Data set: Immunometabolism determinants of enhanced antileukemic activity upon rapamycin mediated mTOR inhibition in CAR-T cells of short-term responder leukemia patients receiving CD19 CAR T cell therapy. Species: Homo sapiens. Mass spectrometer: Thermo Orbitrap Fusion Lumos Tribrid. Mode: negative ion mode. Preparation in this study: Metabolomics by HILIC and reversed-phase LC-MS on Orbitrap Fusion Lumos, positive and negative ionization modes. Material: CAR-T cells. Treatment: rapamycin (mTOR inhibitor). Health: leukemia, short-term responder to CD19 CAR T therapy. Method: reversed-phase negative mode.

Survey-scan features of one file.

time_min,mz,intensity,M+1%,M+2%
9.42,126.8810,8.9e4,-,-
9.42,172.8679,8.5e4,-,-
9.43,136.9098,6.7e4,-,-
9.47,196.9411,2.0e5,-,-
9.47,114.9516,1.1e5,-,-
9.47,309.1174,7.1e4,-,-
9.48,160.8422,4.1e5,-,-
9.48,164.8362,1.3e5,-,-
9.49,315.8639,6.4e4,-,-
9.53,206.1016,1.2e5,11,-
9.57,134.8653,1.1e5,-,-
9.59,145.0507,3.4e5,-,-
9.59,256.9551,9.5e4,-,-
9.60,187.0613,1.5e5,-,-
9.61,440.1325,1.3e5,27,-
9.63,309.1175,7.5e4,-,-
9.64,259.1299,8.2e4,-,-
9.65,178.9778,1.6e5,-,-
9.68,387.0251,5.1e5,13,-
9.68,404.0155,1.2e5,13,-
9.69,376.9962,8.8e4,-,-
9.72,180.8997,1.3e5,-,-
9.72,326.9034,9.3e4,-,-
9.72,146.9387,4.8e5,-,-
9.73,228.1631,2.1e5,13,-
9.75,394.8906,9.1e4,-,-
9.77,170.8709,1.2e5,-,-
9.80,231.0875,1.3e5,13,-
9.82,102.9488,1.0e5,-,-
9.83,258.9157,1.2e5,-,-
9.88,171.0122,2.9e5,8,-
9.88,205.8397,2.1e5,-,-
9.94,206.9726,2.5e5,-,-
9.94,213.0767,9.3e4,-,-
9.96,307.8561,1.1e5,-,-
9.97,207.8367,2.1e5,-,-
9.99,243.0873,1.1e5,-,-
10.02,201.0768,2.9e5,7,-
10.05,134.0612,7.7e4,-,-
10.07,129.0557,1.5e5,-,-
10.07,233.1031,6.5e4,-,-
10.09,203.0924,1.6e5,-,-
10.09,197.9025,6.6e4,-,-
10.13,159.0663,6.0e5,9,-
10.13,191.1278,6.4e4,-,-
10.14,181.0483,7.4e4,-,-
10.17,257.0645,7.4e4,-,-
10.20,121.0295,1.7e5,-,-
10.21,243.0808,8.6e4,-,-
10.24,209.8337,7.4e4,-,-
10.27,207.9311,6.8e5,-,-
10.29,165.0193,4.7e5,11,-
10.29,257.9135,1.1e5,-,-
10.29,123.9464,8.4e4,-,-
10.32,274.1277,1.4e5,23,-
10.32,225.0076,8.4e4,-,-
10.32,225.8974,3.0e5,-,-
10.34,135.9020,7.0e4,-,-
10.36,162.9825,1.4e5,-,-
10.39,420.8413,7.8e4,-,-
10.39,287.1136,6.9e4,-,-
10.40,371.9008,1.1e5,-,-
10.41,192.0667,6.7e4,-,-
10.44,215.8685,2.8e5,-,-
10.44,285.9084,1.7e5,-,-
10.44,417.0360,1.2e5,-,-
10.44,125.8732,8.7e4,-,-
10.45,352.8536,1.3e5,-,-
10.46,208.0808,4.4e5,11,-
10.46,276.0681,1.4e5,-,-
10.48,186.1136,3.4e5,10,-
10.49,215.0924,4.1e5,11,-
10.49,195.0662,7.8e4,-,-
10.50,866.3524,7.0e4,51,-
10.51,247.1187,1.6e5,-,-
10.51,209.0454,1.3e5,-,-
10.52,303.9136,8.9e4,-,-
10.55,131.0714,2.0e5,-,-
10.55,217.8655,1.9e5,-,-
10.55,229.8743,1.3e5,-,-
10.55,209.9268,9.4e4,-,-
10.55,365.8852,6.4e4,-,-
10.56,217.1081,2.4e5,12,-
10.56,265.8508,1.2e5,-,-
10.58,227.8944,1.0e5,-,-
10.59,231.1238,7.3e4,-,-
10.59,439.8886,6.4e4,-,-
10.61,233.9308,1.9e5,-,-
10.61,271.1186,1.6e5,17,-
10.61,275.8795,8.3e4,-,-
10.62,145.9309,5.4e5,-,-
10.62,188.9979,3.0e5,-,-
10.62,239.9030,2.8e5,-,-
10.62,219.8455,1.6e5,-,-
10.62,267.8478,7.6e4,-,-
10.63,129.9758,7.3e4,-,-
10.64,236.9290,1.3e5,-,-
10.67,241.1081,1.7e5,-,-
10.67,111.0816,6.5e4,-,-
10.67,261.0573,1.8e5,-,-
10.72,189.0769,1.9e5,-,-
10.72,273.0533,1.2e5,-,-
10.74,269.1161,3.4e5,12,-
10.74,251.1056,1.1e5,-,-
10.74,291.0983,6.9e4,-,-
10.76,221.8425,1.1e5,-,-
10.76,101.9411,6.6e4,-,-
10.79,225.0077,7.6e4,-,-
10.81,285.0978,7.7e4,-,-
10.82,207.0856,2.8e5,-,-
10.84,273.0979,1.8e5,-,-
10.84,219.1058,8.8e4,-,-
10.85,245.1030,1.6e5,-,-
10.85,211.0975,1.6e5,-,-
10.88,215.1288,1.3e5,-,-
10.92,172.0979,6.7e4,-,-
10.93,216.1240,5.8e5,13,-
10.93,179.0350,1.2e5,-,-
10.93,331.1399,6.9e4,-,-
10.94,130.9926,3.7e5,-,-
10.94,232.0809,1.8e5,-,-
10.94,175.0796,9.6e4,-,-
10.95,229.1081,4.0e5,13,-
10.96,315.9888,1.4e5,-,-
10.96,329.1227,1.1e5,-,-
10.96,149.0608,7.5e4,-,-
10.96,270.9912,7.0e4,-,-
10.97,239.0537,2.0e5,-,-
10.97,200.1292,1.8e5,-,-
10.97,261.0356,1.6e5,-,-
10.97,313.1294,1.0e5,-,-
10.98,333.1556,1.4e5,-,-
11.00,231.1238,2.5e5,-,-
11.02,157.0871,1.2e5,-,-
11.02,163.0401,8.6e4,-,-
11.05,193.0506,8.8e4,-,-
11.05,299.1423,7.2e4,-,-
11.06,199.0976,2.9e5,-,-
11.06,118.9268,6.6e4,-,-
11.07,343.1012,1.4e5,-,-
11.07,103.0401,1.0e5,-,-
11.07,275.1134,9.5e4,-,-
11.09,343.1398,5.7e5,20,-
11.09,317.1607,1.6e5,-,-
11.09,483.2456,7.4e4,-,-
11.09,173.0819,5.3e5,10,-
11.09,242.9435,1.6e5,-,-
11.09,255.1238,1.3e5,-,-
11.09,207.0078,1.3e5,-,-
11.09,155.1078,7.4e4,-,-
11.09,231.1058,6.8e4,-,-
11.11,146.9612,9.6e4,-,-
11.12,317.1970,8.4e4,-,-
11.13,158.9786,2.6e5,-,-
11.13,390.2134,9.0e4,-,-
11.13,301.1294,7.7e4,-,-
11.15,285.1342,1.2e5,-,-
11.17,297.1344,4.9e5,17,-
11.18,209.0795,5.5e5,-,-
11.18,125.0972,2.0e5,-,-
11.18,233.1215,1.5e5,-,-
11.18,277.0669,1.0e5,-,-
11.18,332.0203,9.9e4,-,-
11.18,478.2658,7.1e4,-,-
11.19,256.1554,1.2e5,-,-
11.19,407.1925,1.1e5,-,-
11.19,253.1080,1.0e5,-,-
11.20,359.1347,1.1e5,-,-
11.20,317.1243,9.1e4,-,-
11.20,301.9316,8.6e4,-,-
11.20,144.0455,8.4e4,-,-
11.20,149.0608,7.7e4,-,-
11.21,309.9635,3.3e5,-,-
11.21,247.9631,1.3e5,-,-
11.21,289.9058,9.1e4,-,-
11.21,349.9169,7.7e4,-,-
11.21,347.1712,7.5e4,-,-
11.22,299.9346,1.7e5,-,-
11.22,359.9457,1.0e5,-,-
11.23,178.9938,1.8e5,-,-
11.23,258.1710,8.3e4,-,-
11.26,255.0873,2.0e5,-,-
11.27,229.1082,3.7e5,-,-
11.27,197.0819,1.3e5,-,-
11.27,269.1029,1.2e5,-,-
11.27,169.0870,9.9e4,-,-
11.27,173.0237,8.5e4,-,-
11.28,180.9917,1.1e5,-,-
11.28,195.1027,9.1e4,-,-
11.28,207.0122,7.1e4,-,-
11.29,267.1235,8.8e4,-,-
11.29,221.0819,8.8e4,-,-
11.29,175.0187,6.7e4,-,-
11.29,153.0921,6.6e4,-,-
11.30,257.1030,1.6e5,-,-
11.31,229.1445,2.1e5,-,-
11.32,180.9920,9.4e4,-,-
11.33,143.0714,1.3e5,-,-
11.34,259.1186,2.5e5,-,-
11.34,315.1450,1.2e5,-,-
